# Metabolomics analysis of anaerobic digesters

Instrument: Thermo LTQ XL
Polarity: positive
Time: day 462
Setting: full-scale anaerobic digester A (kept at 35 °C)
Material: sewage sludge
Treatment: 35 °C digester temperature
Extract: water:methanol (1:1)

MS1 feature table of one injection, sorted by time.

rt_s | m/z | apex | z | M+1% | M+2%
885 | 267.172 | 1.5e4 | - | - | -
885 | 193.143 | 1.4e4 | - | - | -
885 | 146.095 | 1.2e4 | - | - | -
885 | 158.981 | 1.2e4 | - | - | -
885 | 164.126 | 1.1e4 | - | - | -
885 | 164.091 | 1.1e4 | - | - | -
886 | 164.103 | 4.1e4 | - | - | -
887 | 164.079 | 2.5e4 | - | - | -
887 | 164.140 | 2.4e4 | - | - | -
887 | 200.014 | 2.3e4 | - | - | -
887 | 105.042 | 2.2e4 | - | - | -
887 | 102.033 | 1.6e4 | - | - | -
887 | 262.981 | 1.5e4 | - | - | -
887 | 463.303 | 1.1e4 | - | - | -
887 | 99.092 | 9.1e3 | - | - | -
888 | 196.952 | 2.8e5 | - | - | -
888 | 260.044 | 1.4e5 | - | - | -
888 | 241.049 | 5.5e4 | - | - | -
888 | 217.049 | 4.8e4 | - | - | -
888 | 98.975 | 4.1e4 | - | - | -
888 | 81.988 | 2.9e4 | - | - | -
888 | 474.974 | 2.8e4 | - | - | -
888 | 358.012 | 2.5e4 | - | - | -
888 | 290.512 | 1.6e4 | - | - | -
888 | 107.031 | 1.1e4 | - | - | -
888 | 200.037 | 1.0e4 | - | - | -
888 | 75.100 | 8.6e3 | - | - | -
889 | 180.978 | 1.4e5 | - | - | -
889 | 218.996 | 4.1e4 | - | - | -
889 | 163.132 | 1.4e4 | - | - | -
889 | 200.010 | 1.2e4 | - | - | -
890 | 90.526 | 2.6e4 | - | - | -
890 | 208.557 | 2.0e4 | - | - | -
890 | 159.999 | 1.7e4 | - | - | -
890 | 200.063 | 1.1e4 | - | - | -
891 | 74.096 | 2.1e5 | - | - | -
891 | 98.975 | 6.5e4 | - | - | -
892 | 572.942 | 1.9e4 | - | - | -
892 | 139.990 | 1.4e4 | - | - | -
892 | 213.934 | 1.0e4 | - | - | -
892 | 157.997 | 9.4e3 | - | - | -
893 | 123.091 | 3.1e5 | - | - | -
893 | 164.107 | 8.4e4 | - | - | -
893 | 377.007 | 3.9e4 | - | - | -
893 | 147.112 | 2.2e4 | - | - | -
893 | 77.071 | 1.7e4 | - | - | -
893 | 223.010 | 1.1e4 | - | - | -
893 | 164.140 | 2.2e4 | - | - | -
893 | 105.042 | 1.5e4 | - | - | -
893 | 197.955 | 1.2e4 | - | - | -
893 | 198.483 | 9.9e3 | - | - | -
893 | 65.019 | 9.7e3 | - | - | -
893 | 302.305 | 9.3e3 | - | - | -
893 | 89.071 | 8.7e3 | - | - | -
894 | 286.107 | 1.9e4 | - | - | -
894 | 243.287 | 8.5e3 | - | - | -
895 | 158.012 | 3.5e5 | 1 | 3 | -
895 | 88.075 | 2.4e5 | - | - | -
895 | 220.021 | 3.9e4 | - | - | -
895 | 104.992 | 2.1e4 | - | - | -
895 | 200.032 | 1.9e4 | - | - | -
896 | 354.941 | 6.8e4 | 1 | 11 | -
896 | 256.973 | 6.6e4 | - | - | -
896 | 277.477 | 2.5e4 | - | - | -
896 | 237.979 | 2.1e4 | - | - | -
896 | 143.994 | 1.6e4 | - | - | -
896 | 193.142 | 1.3e4 | - | - | -
896 | 267.172 | 1.0e4 | - | - | -
897 | 200.027 | 4.1e4 | - | - | -
897 | 200.042 | 1.9e4 | - | - | -
897 | 198.950 | 1.8e4 | - | - | -
897 | 256.948 | 1.8e4 | - | - | -
897 | 118.086 | 1.8e4 | - | - | -
897 | 185.021 | 1.5e4 | - | - | -
897 | 309.099 | 1.2e4 | - | - | -
898 | 164.107 | 1.1e5 | - | - | -
898 | 200.019 | 5.0e4 | - | - | -
898 | 356.472 | 2.7e4 | - | - | -
898 | 262.042 | 2.3e4 | - | - | -
898 | 164.126 | 1.5e4 | - | - | -
898 | 164.127 | 1.4e4 | - | - | -
898 | 219.013 | 9.8e3 | - | - | -
898 | 289.113 | 8.8e3 | - | - | -
898 | 219.022 | 8.4e3 | - | - | -
898 | 149.081 | 8.1e3 | - | - | -
899 | 138.938 | 1.3e4 | - | - | -
900 | 99.091 | 1.9e4 | - | - | -
900 | 164.123 | 1.7e4 | - | - | -
900 | 124.087 | 1.5e4 | - | - | -
901 | 164.121 | 1.9e4 | - | - | -
901 | 104.107 | 1.3e4 | - | - | -
901 | 256.956 | 1.1e4 | - | - | -
901 | 162.989 | 1.1e4 | - | - | -
901 | 259.060 | 9.1e3 | - | - | -
902 | 158.012 | 3.2e5 | - | - | -
902 | 81.988 | 3.7e4 | - | - | -
902 | 158.987 | 2.7e4 | - | - | -
902 | 181.025 | 8.5e3 | - | - | -
903 | 164.107 | 9.6e4 | - | - | -
903 | 325.073 | 3.0e4 | - | - | -
